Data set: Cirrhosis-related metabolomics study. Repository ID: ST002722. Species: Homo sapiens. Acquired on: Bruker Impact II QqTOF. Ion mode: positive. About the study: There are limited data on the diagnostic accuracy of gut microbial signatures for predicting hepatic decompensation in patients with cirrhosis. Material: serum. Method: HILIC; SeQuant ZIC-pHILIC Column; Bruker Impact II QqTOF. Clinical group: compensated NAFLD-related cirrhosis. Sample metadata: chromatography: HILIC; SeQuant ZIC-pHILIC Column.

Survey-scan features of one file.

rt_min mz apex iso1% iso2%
0.53 391.284 6.3e2 - -
0.56 109.076 7.0e2 - -
0.56 117.091 5.6e2 - -
0.58 163.076 4.3e2 - -
0.62 382.083 4.2e2 - -
0.62 128.082 5.1e2 - -
0.62 251.986 4.6e2 - -
0.62 123.082 4.6e2 - -
0.64 133.105 6.5e2 - -
0.64 239.148 5.7e2 - -
0.64 141.114 5.1e2 - -
0.64 426.211 5.1e2 - -
0.65 315.231 1.1e3 - -
0.68 681.483 1.5e3 - -
0.68 345.204 5.5e2 - -
0.68 364.047 5.3e2 - -
0.69 403.092 6.7e2 - -
0.69 309.226 6.2e2 - -
0.69 213.185 5.0e2 - -
0.71 144.103 6.2e2 - -
0.74 391.284 5.4e2 - -
0.75 109.101 5.2e2 - -
0.75 348.308 5.0e2 - -
0.78 340.033 5.4e2 - -
0.79 147.113 4.7e2 - -
0.80 210.087 7.5e2 - -
0.80 153.066 6.6e2 - -
0.80 305.184 5.8e2 - -
0.81 299.256 5.2e2 - -
0.84 296.116 6.6e2 - -
0.84 314.146 5.3e2 - -
0.85 340.036 6.6e2 - -
0.85 181.073 5.9e2 - -
0.85 171.102 5.8e2 - -
0.90 378.090 6.9e2 - -
0.91 145.134 8.3e2 - -
0.91 128.027 6.5e2 - -
0.91 241.216 5.8e2 - -
0.91 621.395 4.9e2 - -
0.92 117.091 8.8e2 - -
0.92 628.375 7.2e2 - -
0.92 251.185 4.9e2 - -
0.92 128.083 6.3e2 - -
0.92 107.070 4.3e2 - -
0.96 199.170 5.7e2 - -
0.96 126.055 6.4e2 - -
0.98 244.190 5.6e2 - -
0.98 352.176 4.7e2 - -
1.00 347.196 1.3e3 - -
1.00 168.071 8.0e2 - -
1.02 73.065 7.8e2 - -
1.02 311.295 6.4e2 - -
1.02 403.094 6.4e2 - -
1.02 345.203 6.3e2 - -
1.02 172.133 4.9e2 - -
1.04 329.210 7.9e2 - -
1.04 344.226 6.4e2 - -
1.04 141.114 5.5e2 - -
1.04 348.311 4.7e2 - -
1.05 311.201 1.1e3 - -
1.05 338.163 5.1e2 - -
1.06 391.285 4.6e2 - -
1.09 163.133 6.5e2 - -
1.09 255.232 6.2e2 - -
1.09 115.073 6.0e2 - -
1.09 368.067 5.4e2 - -
1.09 101.060 5.3e2 - -
1.09 241.216 5.2e2 - -
1.10 166.097 6.9e2 - -
1.10 185.155 5.9e2 - -
1.10 419.315 5.0e2 - -
1.13 136.063 6.1e2 - -
1.13 109.076 6.0e2 - -
1.13 239.147 5.3e2 - -
1.13 297.242 4.3e2 - -
1.18 564.347 1.3e3 - -
1.18 592.378 9.4e2 - -
1.18 113.060 8.8e2 - -
1.18 664.453 7.3e2 - -
1.18 423.240 5.6e2 - -
1.22 440.269 2.1e3 - -
1.22 369.352 1.7e3 - -
1.22 535.331 1.1e3 - -
1.29 358.241 1.9e3 - -
1.32 316.193 1.8e3 - -
1.32 481.301 5.9e2 - -
1.37 578.796 1.4e3 76 -
1.38 771.393 1.0e3 83 -
1.38 386.202 8.1e2 - -
1.38 763.381 4.4e2 - -
1.42 754.364 2.4e3 56 -
1.42 272.208 1.3e3 - -
1.42 290.247 9.0e2 - -
1.42 253.195 8.5e2 - -
1.42 386.197 6.6e2 - -
1.42 658.414 5.7e2 - -
1.42 255.210 5.2e2 - -
1.42 763.886 9.7e2 100 -
1.42 579.807 8.9e2 - -
1.42 773.401 7.8e2 - -
